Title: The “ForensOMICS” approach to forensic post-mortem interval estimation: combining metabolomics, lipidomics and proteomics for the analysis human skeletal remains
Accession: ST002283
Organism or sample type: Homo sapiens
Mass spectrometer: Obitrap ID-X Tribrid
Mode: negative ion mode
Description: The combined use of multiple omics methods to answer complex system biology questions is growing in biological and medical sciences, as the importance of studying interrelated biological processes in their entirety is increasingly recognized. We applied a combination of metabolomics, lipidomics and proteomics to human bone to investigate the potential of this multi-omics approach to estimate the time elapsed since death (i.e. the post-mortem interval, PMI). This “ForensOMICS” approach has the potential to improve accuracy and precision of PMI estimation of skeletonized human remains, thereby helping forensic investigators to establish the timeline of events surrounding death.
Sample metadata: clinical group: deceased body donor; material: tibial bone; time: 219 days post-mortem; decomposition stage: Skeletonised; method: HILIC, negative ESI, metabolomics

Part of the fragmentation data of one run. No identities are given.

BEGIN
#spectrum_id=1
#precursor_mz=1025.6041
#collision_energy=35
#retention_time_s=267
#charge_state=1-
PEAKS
* [133.930, 254]
* [213.971, 290]
* [298.162, 279]
* [494.700, 347]
* [653.819, 332]
* [659.831, 342]
* [669.398, 319]
* [945.603, 694]
* [970.812, 350]
* [989.632, 999]
END

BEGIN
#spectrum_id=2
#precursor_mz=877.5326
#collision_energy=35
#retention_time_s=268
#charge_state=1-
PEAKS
* [100.933, 940]
* [107.109, 66]
* [109.119, 61]
* [113.127, 67]
* [115.920, 485]
* [120.159, 68]
* [143.094, 80]
* [158.975, 999]
* [162.209, 77]
* [177.901, 81]
* [216.780, 98]
* [308.997, 104]
* [548.182, 112]
END

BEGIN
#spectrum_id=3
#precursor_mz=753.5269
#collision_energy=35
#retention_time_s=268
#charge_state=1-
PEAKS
* [130.086, 111]
* [168.113, 104]
* [186.123, 68]
* [308.294, 50]
* [425.275, 74]
* [460.388, 518]
* [478.399, 471]
* [508.409, 156]
* [717.550, 999]
* [753.526, 665]
END

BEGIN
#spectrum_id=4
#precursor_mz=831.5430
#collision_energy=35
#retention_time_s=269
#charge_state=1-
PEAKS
* [112.985, 999]
* [119.110, 95]
* [129.853, 114]
* [133.861, 127]
* [135.825, 101]
* [228.832, 134]
* [388.825, 168]
* [593.656, 147]
* [638.159, 150]
* [670.319, 139]
* [717.551, 259]
* [803.787, 141]
END

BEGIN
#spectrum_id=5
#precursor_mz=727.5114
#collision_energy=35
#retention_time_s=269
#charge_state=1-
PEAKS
* [86.065, 168]
* [107.083, 176]
* [112.986, 536]
* [145.875, 172]
* [152.177, 170]
* [276.148, 171]
* [306.753, 173]
* [452.387, 624]
* [691.540, 999]
* [727.518, 769]
END

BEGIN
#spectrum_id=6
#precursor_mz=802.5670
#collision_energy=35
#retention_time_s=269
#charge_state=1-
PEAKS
* [99.085, 77]
* [127.146, 112]
* [253.881, 168]
* [460.389, 212]
* [478.400, 317]
* [508.413, 236]
* [554.358, 136]
* [681.853, 161]
* [700.066, 173]
* [717.551, 999]
END

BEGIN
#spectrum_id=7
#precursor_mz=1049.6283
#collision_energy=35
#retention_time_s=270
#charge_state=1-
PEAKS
* [145.901, 42]
* [198.205, 48]
* [341.366, 56]
* [651.029, 57]
* [671.450, 68]
* [964.659, 58]
* [1003.623, 999]
END

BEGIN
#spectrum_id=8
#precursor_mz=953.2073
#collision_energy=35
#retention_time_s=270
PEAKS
* [95.083, 403]
* [103.873, 505]
* [120.975, 580]
* [220.027, 859]
* [267.823, 993]
* [271.079, 770]
* [800.257, 999]
* [888.718, 860]
END

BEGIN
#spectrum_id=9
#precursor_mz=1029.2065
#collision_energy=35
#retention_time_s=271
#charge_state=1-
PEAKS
* [154.884, 754]
* [173.979, 579]
* [223.027, 727]
* [264.113, 755]
* [619.472, 907]
* [992.643, 999]
END

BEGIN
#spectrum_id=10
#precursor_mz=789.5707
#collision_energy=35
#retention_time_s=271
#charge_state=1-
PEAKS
* [130.087, 71]
* [168.113, 66]
* [228.171, 72]
* [235.098, 76]
* [329.239, 77]
* [385.010, 81]
* [415.342, 82]
* [482.825, 75]
* [486.405, 362]
* [504.415, 234]
* [534.426, 272]
* [544.007, 92]
* [673.544, 87]
* [743.566, 999]
END

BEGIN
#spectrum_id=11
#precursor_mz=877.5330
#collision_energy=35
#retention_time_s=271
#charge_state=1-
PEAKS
* [100.933, 527]
* [106.040, 110]
* [115.920, 224]
* [117.997, 105]
* [158.975, 999]
* [232.756, 173]
* [532.681, 180]
* [582.138, 232]
* [592.621, 200]
END

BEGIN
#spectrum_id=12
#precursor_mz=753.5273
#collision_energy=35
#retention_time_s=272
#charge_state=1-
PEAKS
* [108.998, 44]
* [128.906, 63]
* [128.970, 50]
* [130.087, 52]
* [135.849, 46]
* [182.782, 52]
* [186.124, 68]
* [203.001, 49]
* [256.319, 58]
* [460.388, 272]
* [478.399, 414]
* [508.411, 113]
* [717.550, 999]
* [753.526, 503]
END

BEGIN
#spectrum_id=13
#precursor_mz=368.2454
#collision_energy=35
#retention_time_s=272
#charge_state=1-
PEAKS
* [156.998, 242]
* [183.049, 102]
* [199.044, 242]
* [224.076, 681]
* [242.141, 100]
* [251.997, 138]
* [264.034, 104]
* [266.014, 136]
* [268.065, 179]
* [276.308, 95]
* [296.097, 642]
* [316.733, 92]
* [324.092, 999]
* [347.251, 95]
END

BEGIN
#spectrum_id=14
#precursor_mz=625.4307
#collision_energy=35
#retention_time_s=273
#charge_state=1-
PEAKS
* [87.072, 180]
* [115.920, 172]
* [121.915, 153]
* [158.975, 270]
* [267.214, 388]
* [302.158, 168]
* [310.308, 190]
* [311.204, 919]
* [313.219, 999]
* [315.061, 213]
* [344.027, 153]
* [432.383, 166]
* [442.346, 155]
* [447.152, 213]
END

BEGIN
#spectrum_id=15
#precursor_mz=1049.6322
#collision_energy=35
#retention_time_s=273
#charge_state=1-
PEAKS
* [137.049, 97]
* [377.163, 126]
* [493.061, 157]
* [575.011, 144]
* [592.472, 160]
* [774.265, 171]
* [1003.629, 999]
END

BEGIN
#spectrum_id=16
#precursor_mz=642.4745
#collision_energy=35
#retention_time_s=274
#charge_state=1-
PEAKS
* [103.981, 51]
* [129.876, 50]
* [184.844, 57]
* [199.771, 49]
* [213.897, 52]
* [264.794, 50]
* [288.919, 51]
* [293.124, 51]
* [464.273, 156]
* [506.320, 93]
* [589.947, 57]
* [596.369, 148]
* [632.747, 57]
* [642.475, 999]
END

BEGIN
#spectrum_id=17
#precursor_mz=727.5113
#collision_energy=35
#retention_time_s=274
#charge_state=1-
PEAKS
* [122.110, 151]
* [155.120, 101]
* [169.790, 127]
* [181.215, 117]
* [205.806, 119]
* [350.677, 135]
* [448.391, 281]
* [466.402, 415]
* [496.411, 125]
* [593.846, 136]
* [649.284, 108]
* [691.540, 999]
* [727.517, 655]
END

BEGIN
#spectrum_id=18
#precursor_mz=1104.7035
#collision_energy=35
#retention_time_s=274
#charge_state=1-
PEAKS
* [122.125, 69]
* [122.142, 80]
* [154.813, 82]
* [207.839, 84]
* [601.332, 203]
* [722.867, 95]
* [756.427, 140]
* [1024.703, 999]
* [1068.729, 465]
END

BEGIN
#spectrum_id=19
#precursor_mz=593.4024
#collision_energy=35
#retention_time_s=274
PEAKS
* [79.873, 798]
* [156.951, 685]
* [209.190, 999]
* [217.899, 729]
* [218.194, 806]
* [232.169, 765]
* [285.337, 745]
* [301.936, 687]
* [303.065, 747]
* [374.232, 857]
* [403.338, 864]
* [452.705, 693]
END

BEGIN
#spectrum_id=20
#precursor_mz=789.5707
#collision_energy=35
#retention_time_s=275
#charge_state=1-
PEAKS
* [130.061, 140]
* [148.012, 144]
* [151.012, 135]
* [153.850, 135]
* [155.028, 143]
* [209.020, 167]
* [224.821, 167]
* [275.037, 166]
* [381.061, 213]
* [456.029, 239]
* [486.405, 332]
* [504.418, 247]
* [534.426, 258]
* [743.565, 999]
END

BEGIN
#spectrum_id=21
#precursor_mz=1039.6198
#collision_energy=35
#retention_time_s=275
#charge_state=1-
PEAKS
* [110.141, 71]
* [110.145, 88]
* [125.084, 101]
* [137.006, 106]
* [387.781, 143]
* [527.453, 126]
* [549.953, 130]
* [567.061, 140]
* [614.359, 142]
* [814.173, 133]
* [875.206, 139]
* [959.623, 227]
* [1003.643, 999]
END

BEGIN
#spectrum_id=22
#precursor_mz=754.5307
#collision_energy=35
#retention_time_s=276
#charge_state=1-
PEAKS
* [137.903, 190]
* [145.810, 185]
* [147.846, 189]
* [198.784, 241]
* [235.875, 212]
* [296.123, 210]
* [328.156, 226]
* [397.380, 225]
* [461.391, 240]
* [500.583, 225]
* [697.746, 253]
* [718.554, 999]
* [735.701, 210]
* [754.531, 956]
END

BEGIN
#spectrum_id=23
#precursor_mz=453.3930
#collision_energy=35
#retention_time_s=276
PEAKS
* [86.986, 59]
* [112.985, 999]
* [162.917, 63]
* [164.204, 74]
* [180.912, 70]
* [180.972, 235]
* [227.201, 148]
* [248.898, 137]
* [248.959, 294]
* [281.047, 71]
* [282.000, 61]
* [306.169, 55]
* [396.302, 76]
END

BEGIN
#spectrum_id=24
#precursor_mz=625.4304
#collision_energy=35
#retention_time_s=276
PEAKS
* [115.920, 309]
* [126.058, 217]
* [157.909, 198]
* [226.062, 214]
* [267.214, 688]
* [302.687, 211]
* [311.203, 999]
* [313.219, 980]
* [385.808, 216]
* [435.471, 258]
* [447.158, 470]
* [494.477, 198]
* [625.433, 682]
END

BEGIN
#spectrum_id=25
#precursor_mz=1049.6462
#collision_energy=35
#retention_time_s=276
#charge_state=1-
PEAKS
* [102.121, 104]
* [111.019, 116]
* [117.858, 119]
* [126.856, 169]
* [531.619, 183]
* [717.523, 215]
* [802.633, 223]
* [959.612, 252]
* [1003.639, 999]
* [1025.991, 185]
END

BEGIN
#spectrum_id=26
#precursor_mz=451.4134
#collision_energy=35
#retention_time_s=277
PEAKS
* [318.092, 149]
* [383.351, 201]
* [413.315, 158]
* [451.414, 999]
END

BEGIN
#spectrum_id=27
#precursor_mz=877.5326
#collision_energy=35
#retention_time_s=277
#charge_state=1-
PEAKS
* [99.925, 218]
* [100.933, 744]
* [115.920, 573]
* [132.124, 284]
* [157.808, 270]
* [158.974, 999]
* [215.987, 285]
* [249.312, 336]
* [330.372, 297]
* [445.198, 344]
* [459.970, 379]
* [762.627, 358]
END

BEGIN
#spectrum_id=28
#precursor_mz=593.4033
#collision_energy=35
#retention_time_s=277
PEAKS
* [86.030, 732]
* [91.893, 719]
* [104.864, 685]
* [175.087, 999]
* [182.039, 723]
* [270.246, 742]
* [339.361, 756]
* [363.758, 768]
* [403.760, 969]
* [536.617, 811]
* [568.459, 929]
END

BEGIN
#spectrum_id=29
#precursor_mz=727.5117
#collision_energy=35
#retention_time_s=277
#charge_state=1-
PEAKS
* [95.980, 154]
* [101.062, 181]
* [112.985, 408]
* [130.087, 160]
* [147.975, 175]
* [155.831, 159]
* [280.169, 195]
* [372.792, 189]
* [448.389, 419]
* [466.399, 303]
* [496.412, 303]
* [691.541, 999]
* [727.517, 565]
END

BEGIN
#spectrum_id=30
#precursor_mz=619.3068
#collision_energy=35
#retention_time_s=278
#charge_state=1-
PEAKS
* [82.926, 85]
* [100.933, 828]
* [112.150, 87]
* [115.920, 608]
* [158.975, 999]
* [311.083, 110]
* [320.100, 88]
* [343.101, 112]
END

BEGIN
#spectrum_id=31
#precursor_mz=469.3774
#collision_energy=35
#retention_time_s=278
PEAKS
* [99.878, 33]
* [153.945, 34]
* [186.079, 35]
* [194.206, 37]
* [248.958, 32]
* [333.071, 67]
* [369.916, 35]
* [416.865, 40]
* [469.378, 999]
END

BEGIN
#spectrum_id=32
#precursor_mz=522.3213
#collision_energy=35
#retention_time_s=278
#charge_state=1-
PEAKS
* [80.101, 730]
* [142.920, 840]
* [146.153, 659]
* [199.159, 719]
* [311.201, 833]
* [317.286, 765]
* [433.902, 722]
* [479.667, 999]
* [508.360, 776]
END

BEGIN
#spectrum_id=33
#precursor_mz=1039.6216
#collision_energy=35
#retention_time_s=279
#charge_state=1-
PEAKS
* [108.927, 82]
* [115.914, 72]
* [137.912, 92]
* [192.820, 95]
* [265.711, 114]
* [294.737, 123]
* [326.135, 109]
* [450.773, 135]
* [720.136, 135]
* [729.412, 128]
* [955.571, 130]
* [959.614, 313]
* [974.700, 138]
* [1003.643, 999]
END

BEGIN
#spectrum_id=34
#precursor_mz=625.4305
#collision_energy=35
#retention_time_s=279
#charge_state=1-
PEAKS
* [90.029, 276]
* [126.136, 289]
* [236.104, 370]
* [267.214, 471]
* [269.738, 279]
* [279.232, 389]
* [311.203, 999]
* [313.219, 672]
* [315.060, 514]
* [447.159, 388]
* [461.107, 285]
* [569.499, 303]
* [608.213, 277]
* [625.428, 784]
END

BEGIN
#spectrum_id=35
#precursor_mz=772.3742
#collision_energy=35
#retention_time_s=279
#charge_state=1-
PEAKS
* [100.933, 492]
* [115.920, 327]
* [122.144, 241]
* [148.847, 252]
* [158.975, 999]
* [159.179, 247]
* [160.876, 235]
* [278.759, 282]
* [326.887, 283]
* [442.191, 276]
* [462.284, 490]
* [481.721, 288]
* [594.380, 960]
* [726.479, 619]
END

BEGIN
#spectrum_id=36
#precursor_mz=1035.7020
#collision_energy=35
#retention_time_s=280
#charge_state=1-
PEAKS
* [113.078, 113]
* [121.966, 114]
* [151.866, 130]
* [171.919, 135]
* [208.171, 163]
* [242.932, 142]
* [256.062, 148]
* [343.780, 166]
* [495.243, 443]
* [828.027, 204]
* [883.635, 199]
* [901.647, 701]
* [945.672, 999]
* [989.701, 340]
END

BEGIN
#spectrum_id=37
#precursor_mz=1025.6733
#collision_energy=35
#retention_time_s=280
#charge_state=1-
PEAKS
* [102.928, 275]
* [119.029, 314]
* [146.858, 465]
* [181.923, 404]
* [245.210, 469]
* [249.838, 440]
* [370.035, 593]
* [601.326, 554]
* [881.787, 710]
* [902.650, 851]
* [910.921, 565]
* [938.917, 547]
* [946.675, 999]
END

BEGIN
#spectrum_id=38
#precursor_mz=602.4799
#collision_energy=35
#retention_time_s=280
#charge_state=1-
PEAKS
* [127.943, 30]
* [132.895, 29]
* [178.049, 30]
* [282.742, 31]
* [333.209, 42]
* [368.677, 32]
* [462.479, 32]
* [496.787, 30]
* [602.480, 999]
END

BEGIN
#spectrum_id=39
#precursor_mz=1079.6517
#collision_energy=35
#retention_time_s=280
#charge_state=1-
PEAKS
* [148.956, 65]
* [282.858, 87]
* [418.207, 99]
* [541.874, 86]
* [558.614, 94]
* [653.651, 95]
* [691.345, 129]
* [910.564, 99]
* [999.648, 341]
* [1043.676, 999]
END

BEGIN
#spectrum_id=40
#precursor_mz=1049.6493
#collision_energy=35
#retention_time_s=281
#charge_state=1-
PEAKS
* [102.094, 134]
* [104.081, 148]
* [130.947, 200]
* [163.941, 215]
* [188.085, 202]
* [271.072, 245]
* [273.882, 280]
* [292.132, 273]
* [848.490, 282]
* [959.616, 353]
* [1003.642, 999]
END

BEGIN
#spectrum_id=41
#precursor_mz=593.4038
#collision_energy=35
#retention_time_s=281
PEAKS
* [106.048, 806]
* [212.866, 880]
* [227.270, 999]
* [256.861, 868]
* [287.951, 843]
* [314.217, 833]
END

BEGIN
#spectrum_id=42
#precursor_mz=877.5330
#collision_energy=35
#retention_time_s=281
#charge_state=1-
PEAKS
* [100.933, 670]
* [115.920, 519]
* [118.988, 313]
* [158.975, 999]
* [159.129, 417]
* [175.058, 426]
* [184.776, 385]
* [212.121, 435]
* [274.927, 504]
* [341.049, 505]
* [432.208, 489]
* [699.561, 570]
END

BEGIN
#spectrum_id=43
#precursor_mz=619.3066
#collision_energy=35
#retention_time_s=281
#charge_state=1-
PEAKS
* [100.933, 722]
* [115.920, 465]
* [158.975, 999]
* [212.141, 147]
END

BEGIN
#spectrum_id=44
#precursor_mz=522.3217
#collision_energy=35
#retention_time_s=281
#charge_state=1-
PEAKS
* [112.985, 999]
* [194.021, 761]
* [216.973, 895]
* [218.987, 796]
* [225.751, 799]
* [288.898, 764]
* [303.693, 935]
* [488.511, 963]
END

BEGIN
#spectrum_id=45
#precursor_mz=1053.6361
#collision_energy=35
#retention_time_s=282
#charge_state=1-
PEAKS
* [245.112, 41]
* [418.207, 122]
* [462.064, 41]
* [536.251, 62]
* [677.326, 113]
* [877.012, 41]
* [973.633, 399]
* [1017.658, 999]
* [1053.635, 74]
END

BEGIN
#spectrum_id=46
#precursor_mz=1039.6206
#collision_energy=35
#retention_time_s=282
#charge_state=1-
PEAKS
* [146.159, 177]
* [155.072, 201]
* [250.895, 251]
* [256.134, 281]
* [333.981, 278]
* [406.823, 277]
* [724.811, 291]
* [914.886, 292]
* [944.831, 284]
* [1003.641, 999]
END

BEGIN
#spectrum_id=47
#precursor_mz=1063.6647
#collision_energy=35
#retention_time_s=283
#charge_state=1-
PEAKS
* [186.966, 46]
* [291.841, 46]
* [303.113, 46]
* [400.715, 49]
* [418.207, 115]
* [431.390, 51]
* [465.300, 47]
* [536.249, 52]
* [626.951, 50]
* [657.604, 53]
* [846.610, 55]
* [955.621, 59]
* [973.632, 311]
* [1017.657, 999]
END

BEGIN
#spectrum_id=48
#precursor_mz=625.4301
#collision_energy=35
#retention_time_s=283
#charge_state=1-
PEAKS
* [100.933, 318]
* [158.975, 260]
* [173.169, 167]
* [225.786, 178]
* [227.875, 168]
* [267.214, 999]
* [311.204, 593]
* [313.219, 621]
* [447.156, 187]
* [579.255, 232]
* [625.431, 331]
END

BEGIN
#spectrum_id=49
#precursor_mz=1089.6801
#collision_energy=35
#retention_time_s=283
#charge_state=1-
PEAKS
* [106.904, 56]
* [174.915, 73]
* [418.207, 84]
* [429.486, 101]
* [671.756, 91]
* [732.850, 84]
* [766.601, 88]
* [999.650, 351]
* [1043.675, 999]
END

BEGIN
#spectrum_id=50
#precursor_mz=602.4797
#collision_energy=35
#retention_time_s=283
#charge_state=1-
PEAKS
* [76.031, 18]
* [77.030, 16]
* [80.879, 15]
* [89.993, 16]
* [146.950, 14]
* [170.121, 15]
* [173.815, 15]
* [177.067, 14]
* [196.926, 16]
* [333.208, 22]
* [380.656, 19]
* [390.010, 18]
* [602.480, 999]
END

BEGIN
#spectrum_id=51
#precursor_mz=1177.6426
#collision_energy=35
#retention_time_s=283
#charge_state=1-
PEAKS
* [115.920, 299]
* [150.808, 325]
* [158.975, 999]
* [176.114, 385]
* [224.045, 366]
* [229.757, 393]
* [279.186, 415]
* [326.241, 407]
* [542.341, 431]
* [548.622, 386]
* [1017.680, 415]
END

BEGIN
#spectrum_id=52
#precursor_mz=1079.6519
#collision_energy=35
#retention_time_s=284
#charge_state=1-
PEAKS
* [418.208, 102]
* [536.248, 102]
* [946.236, 47]
* [981.643, 67]
* [999.649, 427]
* [1043.675, 999]
* [1047.329, 42]
* [1079.650, 60]
END

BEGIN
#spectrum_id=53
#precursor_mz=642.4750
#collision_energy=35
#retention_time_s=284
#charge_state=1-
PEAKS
* [98.105, 34]
* [343.374, 37]
* [346.733, 36]
* [361.768, 44]
* [376.250, 38]
* [481.853, 35]
* [506.320, 90]
* [596.369, 57]
* [642.475, 999]
END

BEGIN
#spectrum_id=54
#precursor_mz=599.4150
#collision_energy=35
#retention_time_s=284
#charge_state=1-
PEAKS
* [80.967, 385]
* [112.986, 377]
* [113.904, 428]
* [142.175, 326]
* [241.198, 791]
* [267.213, 514]
* [287.204, 429]
* [463.272, 999]
END

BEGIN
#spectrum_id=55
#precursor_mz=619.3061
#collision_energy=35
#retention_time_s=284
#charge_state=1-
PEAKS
* [97.890, 818]
* [98.080, 999]
* [166.098, 889]
* [173.007, 739]
* [247.879, 785]
* [506.052, 890]
* [567.728, 859]
* [568.611, 930]
END

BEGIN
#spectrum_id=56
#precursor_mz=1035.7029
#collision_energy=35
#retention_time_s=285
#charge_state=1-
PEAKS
* [117.986, 282]
* [285.992, 402]
* [376.298, 416]
* [408.044, 393]
* [495.244, 425]
* [546.833, 410]
* [797.995, 419]
* [901.643, 822]
* [937.653, 413]
* [945.669, 999]
* [1010.619, 430]
END

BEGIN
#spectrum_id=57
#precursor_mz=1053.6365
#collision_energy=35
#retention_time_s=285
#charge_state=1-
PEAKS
* [418.207, 93]
* [536.250, 100]
* [677.326, 86]
* [721.353, 48]
* [955.622, 47]
* [973.633, 348]
* [1017.659, 999]
* [1053.637, 75]
END

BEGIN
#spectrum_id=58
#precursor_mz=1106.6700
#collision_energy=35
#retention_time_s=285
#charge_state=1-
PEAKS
* [110.982, 126]
* [134.896, 139]
* [135.179, 135]
* [149.016, 168]
* [214.107, 186]
* [229.848, 178]
* [235.838, 197]
* [299.101, 200]
* [654.835, 220]
* [797.641, 213]
* [910.466, 264]
* [999.652, 391]
* [1043.673, 999]
END

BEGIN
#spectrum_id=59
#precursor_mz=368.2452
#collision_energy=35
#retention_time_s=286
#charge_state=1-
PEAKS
* [65.931, 136]
* [106.902, 131]
* [130.855, 128]
* [159.037, 127]
* [199.044, 377]
* [224.076, 494]
* [251.998, 244]
* [259.923, 157]
* [268.066, 230]
* [296.097, 404]
* [324.092, 999]
END

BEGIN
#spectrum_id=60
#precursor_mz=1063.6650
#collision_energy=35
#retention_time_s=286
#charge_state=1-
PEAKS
* [203.082, 47]
* [223.111, 45]
* [278.897, 53]
* [301.796, 44]
* [302.748, 46]
* [418.208, 76]
* [422.682, 44]
* [447.004, 51]
* [629.808, 48]
* [677.331, 57]
* [944.828, 46]
* [973.634, 391]
* [1017.658, 999]
* [1045.786, 46]
END

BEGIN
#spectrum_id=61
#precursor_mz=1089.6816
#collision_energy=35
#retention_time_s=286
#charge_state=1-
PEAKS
* [122.105, 90]
* [123.876, 95]
* [154.117, 101]
* [243.799, 113]
* [261.143, 120]
* [275.018, 117]
* [355.899, 139]
* [355.922, 162]
* [500.932, 141]
* [566.589, 128]
* [597.475, 153]
* [881.309, 148]
* [1000.652, 280]
* [1044.678, 999]
END

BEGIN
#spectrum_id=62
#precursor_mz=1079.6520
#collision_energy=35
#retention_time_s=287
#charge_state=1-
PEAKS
* [172.108, 51]
* [255.299, 48]
* [280.336, 48]
* [418.207, 77]
* [466.295, 43]
* [480.969, 44]
* [534.899, 40]
* [536.248, 104]
* [631.605, 53]
* [677.328, 69]
* [999.650, 343]
* [1043.675, 999]
* [1079.647, 71]
END

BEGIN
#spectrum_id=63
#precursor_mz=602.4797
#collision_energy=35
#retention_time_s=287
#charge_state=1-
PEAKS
* [110.873, 33]
* [126.914, 43]
* [136.974, 36]
* [144.812, 41]
* [149.077, 35]
* [210.861, 39]
* [246.253, 34]
* [454.458, 34]
* [566.141, 43]
* [602.480, 999]
END

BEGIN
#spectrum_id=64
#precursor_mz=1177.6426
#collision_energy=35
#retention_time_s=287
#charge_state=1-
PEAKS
* [115.920, 840]
* [143.881, 679]
* [149.056, 752]
* [157.008, 854]
* [158.974, 882]
* [173.081, 728]
* [191.109, 790]
* [202.196, 904]
* [245.998, 948]
* [381.345, 999]
* [1144.910, 899]
* [1149.350, 981]
END

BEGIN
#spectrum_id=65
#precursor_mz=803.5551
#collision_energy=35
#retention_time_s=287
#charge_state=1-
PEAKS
* [105.046, 46]
* [124.007, 161]
* [175.169, 52]
* [175.931, 57]
* [222.055, 59]
* [233.083, 65]
* [238.085, 72]
* [289.830, 58]
* [316.274, 63]
* [336.765, 62]
* [545.335, 503]
* [562.533, 65]
* [775.484, 74]
* [803.555, 999]
END

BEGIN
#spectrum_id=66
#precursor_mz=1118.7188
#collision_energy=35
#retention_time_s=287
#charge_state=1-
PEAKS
* [162.060, 45]
* [186.151, 44]
* [204.196, 50]
* [227.183, 48]
* [380.094, 54]
* [497.307, 150]
* [585.587, 61]
* [615.350, 121]
* [770.447, 95]
* [987.493, 67]
* [1020.701, 59]
* [1038.718, 999]
* [1082.742, 254]
* [1100.036, 54]
END

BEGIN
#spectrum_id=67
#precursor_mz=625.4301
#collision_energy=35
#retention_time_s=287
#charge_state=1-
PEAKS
* [148.955, 140]
* [158.975, 202]
* [257.212, 168]
* [267.214, 999]
* [279.232, 169]
* [311.204, 714]
* [313.219, 421]
* [367.295, 319]
* [447.157, 153]
* [457.339, 149]
* [470.854, 137]
* [537.354, 146]
* [579.256, 245]
* [625.431, 213]
END

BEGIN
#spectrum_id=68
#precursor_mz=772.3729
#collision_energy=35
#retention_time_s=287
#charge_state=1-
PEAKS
* [93.941, 161]
* [100.933, 559]
* [105.079, 196]
* [115.920, 275]
* [132.170, 211]
* [158.974, 999]
* [445.975, 359]
* [462.285, 779]
* [594.380, 827]
* [704.222, 331]
* [726.479, 750]
END

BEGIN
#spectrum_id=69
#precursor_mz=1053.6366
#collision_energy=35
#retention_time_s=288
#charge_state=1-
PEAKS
* [418.207, 122]
* [467.230, 49]
* [536.249, 80]
* [677.328, 81]
* [973.634, 395]
* [1017.659, 999]
END

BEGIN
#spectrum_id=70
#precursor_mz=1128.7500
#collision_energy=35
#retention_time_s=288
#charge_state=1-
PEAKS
* [156.865, 111]
* [172.192, 108]
* [175.909, 108]
* [224.960, 112]
* [267.154, 112]
* [286.093, 138]
* [288.908, 131]
* [362.815, 122]
* [384.101, 129]
* [390.414, 124]
* [585.005, 147]
* [1004.970, 159]
* [1039.719, 999]
* [1083.750, 260]
END

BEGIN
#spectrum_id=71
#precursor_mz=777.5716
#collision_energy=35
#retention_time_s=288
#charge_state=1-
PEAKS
* [130.086, 96]
* [168.113, 47]
* [186.123, 73]
* [227.940, 51]
* [258.068, 55]
* [382.763, 50]
* [402.146, 55]
* [410.101, 49]
* [425.276, 56]
* [474.404, 360]
* [492.415, 310]
* [522.425, 154]
* [680.098, 53]
* [731.566, 999]
END

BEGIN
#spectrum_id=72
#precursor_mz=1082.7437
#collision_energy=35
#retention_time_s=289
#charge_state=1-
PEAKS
* [104.947, 58]
* [113.014, 65]
* [214.120, 93]
* [248.981, 83]
* [259.957, 99]
* [266.111, 89]
* [522.583, 103]
* [615.349, 187]
* [652.063, 88]
* [770.446, 110]
* [1038.718, 999]
* [1044.678, 299]
* [1046.679, 112]
* [1082.745, 341]
END

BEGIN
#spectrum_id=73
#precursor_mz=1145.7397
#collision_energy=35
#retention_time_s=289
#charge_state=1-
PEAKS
* [175.132, 132]
* [209.974, 142]
* [210.197, 153]
* [234.812, 144]
* [256.152, 146]
* [524.478, 187]
* [1038.718, 999]
* [1065.742, 201]
* [1082.738, 302]
* [1101.327, 169]
* [1134.761, 177]
END

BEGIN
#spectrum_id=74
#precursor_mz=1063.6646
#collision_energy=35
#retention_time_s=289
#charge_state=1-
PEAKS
* [106.947, 81]
* [165.857, 97]
* [183.051, 85]
* [190.869, 92]
* [198.030, 93]
* [198.801, 81]
* [427.368, 118]
* [497.943, 108]
* [522.594, 98]
* [557.432, 102]
* [918.572, 116]
* [973.631, 334]
* [1017.657, 999]
* [1056.859, 110]
END

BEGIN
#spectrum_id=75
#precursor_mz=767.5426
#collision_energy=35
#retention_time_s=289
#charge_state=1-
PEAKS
* [130.087, 114]
* [231.184, 122]
* [283.302, 117]
* [315.005, 142]
* [322.309, 117]
* [474.405, 312]
* [492.416, 317]
* [522.427, 160]
* [539.309, 122]
* [591.116, 155]
* [680.068, 115]
* [711.259, 124]
* [731.566, 999]
* [767.544, 648]
END

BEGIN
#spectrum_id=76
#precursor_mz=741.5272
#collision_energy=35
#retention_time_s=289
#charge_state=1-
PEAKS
* [107.015, 83]
* [110.078, 92]
* [112.903, 115]
* [141.061, 116]
* [141.155, 117]
* [389.113, 155]
* [448.388, 551]
* [466.399, 707]
* [496.411, 215]
* [513.911, 170]
* [688.609, 184]
* [705.551, 999]
* [741.525, 704]
END

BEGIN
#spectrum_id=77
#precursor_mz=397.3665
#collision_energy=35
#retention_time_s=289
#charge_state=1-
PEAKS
* [78.997, 106]
* [97.024, 88]
* [106.845, 93]
* [149.814, 80]
* [194.187, 78]
* [208.870, 77]
* [241.035, 85]
* [260.872, 391]
* [333.076, 84]
* [351.082, 194]
* [351.362, 514]
* [363.906, 78]
* [397.367, 999]
END

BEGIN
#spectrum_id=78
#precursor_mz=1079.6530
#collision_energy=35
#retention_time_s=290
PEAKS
* [107.879, 56]
* [122.073, 69]
* [165.956, 97]
* [224.986, 103]
* [263.144, 102]
* [349.892, 105]
* [398.416, 91]
* [481.144, 104]
* [508.358, 98]
* [508.405, 106]
* [728.949, 107]
* [999.649, 457]
* [1043.674, 999]
END

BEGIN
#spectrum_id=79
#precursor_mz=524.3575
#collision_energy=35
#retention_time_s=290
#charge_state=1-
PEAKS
* [101.052, 800]
* [122.113, 999]
* [133.891, 763]
* [136.083, 809]
* [156.824, 688]
* [176.784, 798]
* [187.236, 758]
* [211.955, 772]
* [266.896, 925]
* [427.833, 862]
* [445.263, 802]
* [517.709, 959]
END

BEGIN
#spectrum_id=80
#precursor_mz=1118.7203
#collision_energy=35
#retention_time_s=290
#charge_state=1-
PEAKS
* [210.752, 42]
* [228.171, 45]
* [318.302, 41]
* [330.961, 47]
* [497.307, 127]
* [546.330, 47]
* [615.349, 97]
* [632.439, 47]
* [770.444, 67]
* [1038.718, 999]
* [1082.743, 347]
END

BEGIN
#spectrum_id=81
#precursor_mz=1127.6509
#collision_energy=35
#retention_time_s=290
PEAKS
* [134.162, 150]
* [169.113, 160]
* [315.269, 201]
* [356.793, 216]
* [371.921, 189]
* [436.975, 213]
* [933.485, 235]
* [1081.683, 299]
* [1091.675, 999]
END

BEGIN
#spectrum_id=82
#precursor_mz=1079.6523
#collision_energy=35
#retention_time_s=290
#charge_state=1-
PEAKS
* [158.841, 274]
* [177.933, 256]
* [192.825, 287]
* [209.850, 277]
* [215.039, 270]
* [228.141, 282]
* [380.807, 311]
* [423.466, 274]
* [522.178, 291]
* [690.099, 328]
* [802.929, 304]
* [1001.654, 476]
* [1043.674, 999]
* [1045.684, 613]
END

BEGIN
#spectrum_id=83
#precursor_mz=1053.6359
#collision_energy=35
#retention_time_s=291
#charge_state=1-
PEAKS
* [122.166, 91]
* [334.259, 100]
* [358.840, 94]
* [384.283, 95]
* [385.882, 98]
* [488.199, 104]
* [540.204, 104]
* [558.338, 121]
* [678.576, 87]
* [690.405, 107]
* [716.397, 94]
* [775.228, 92]
* [973.635, 415]
* [1017.659, 999]
END

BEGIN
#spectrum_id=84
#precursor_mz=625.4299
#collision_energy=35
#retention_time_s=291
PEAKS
* [177.023, 119]
* [257.211, 311]
* [267.214, 999]
* [267.731, 148]
* [279.230, 170]
* [311.203, 662]
* [313.219, 504]
* [323.305, 135]
* [343.793, 127]
* [350.775, 135]
* [367.294, 598]
* [386.231, 142]
* [447.160, 182]
* [625.434, 221]
END

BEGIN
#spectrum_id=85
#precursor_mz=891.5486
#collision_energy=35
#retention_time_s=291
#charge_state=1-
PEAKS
* [100.933, 879]
* [104.915, 258]
* [115.920, 839]
* [152.054, 347]
* [153.018, 310]
* [158.975, 999]
* [202.190, 374]
* [224.104, 377]
* [224.243, 383]
* [251.202, 334]
* [261.320, 343]
* [523.728, 442]
* [528.305, 391]
* [760.616, 415]
END

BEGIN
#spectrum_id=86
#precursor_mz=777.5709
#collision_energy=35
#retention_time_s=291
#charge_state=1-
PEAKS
* [130.087, 70]
* [168.113, 56]
* [186.124, 44]
* [251.233, 43]
* [391.331, 48]
* [425.274, 65]
* [474.404, 370]
* [477.508, 42]
* [492.415, 415]
* [522.426, 187]
* [549.837, 47]
* [668.016, 40]
* [731.566, 999]
END

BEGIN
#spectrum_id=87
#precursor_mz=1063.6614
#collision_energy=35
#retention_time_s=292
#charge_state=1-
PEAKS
* [120.157, 273]
* [122.128, 320]
* [156.888, 345]
* [164.079, 265]
* [202.168, 335]
* [261.740, 297]
* [315.043, 314]
* [336.314, 320]
* [499.012, 351]
* [1017.657, 999]
END

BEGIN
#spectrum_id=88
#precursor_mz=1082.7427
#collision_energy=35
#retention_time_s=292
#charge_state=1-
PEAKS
* [122.060, 110]
* [133.888, 122]
* [168.877, 111]
* [170.860, 103]
* [259.829, 141]
* [285.097, 127]
* [360.283, 139]
* [434.893, 152]
* [449.044, 157]
* [497.853, 143]
* [1023.019, 155]
* [1038.716, 999]
* [1044.678, 382]
* [1082.747, 357]
END

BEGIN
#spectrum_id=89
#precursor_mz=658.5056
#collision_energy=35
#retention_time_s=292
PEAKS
* [269.247, 63]
* [333.246, 48]
* [375.237, 181]
* [462.285, 138]
* [480.295, 999]
* [612.391, 556]
* [658.506, 220]
END

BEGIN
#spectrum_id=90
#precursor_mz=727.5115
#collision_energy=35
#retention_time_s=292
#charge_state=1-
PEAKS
* [98.052, 85]
* [104.944, 101]
* [112.986, 243]
* [116.072, 157]
* [141.884, 88]
* [260.280, 90]
* [316.697, 92]
* [436.975, 86]
* [462.407, 375]
* [480.419, 404]
* [691.541, 999]
* [698.170, 90]
* [715.697, 83]
* [727.517, 675]
END

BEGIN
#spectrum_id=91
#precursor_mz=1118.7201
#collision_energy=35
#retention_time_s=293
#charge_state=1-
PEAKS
* [110.868, 74]
* [122.091, 81]
* [126.897, 91]
* [140.054, 93]
* [150.185, 92]
* [189.777, 118]
* [308.295, 123]
* [394.234, 119]
* [497.307, 138]
* [551.678, 118]
* [668.128, 129]
* [1038.717, 999]
* [1082.742, 315]
END
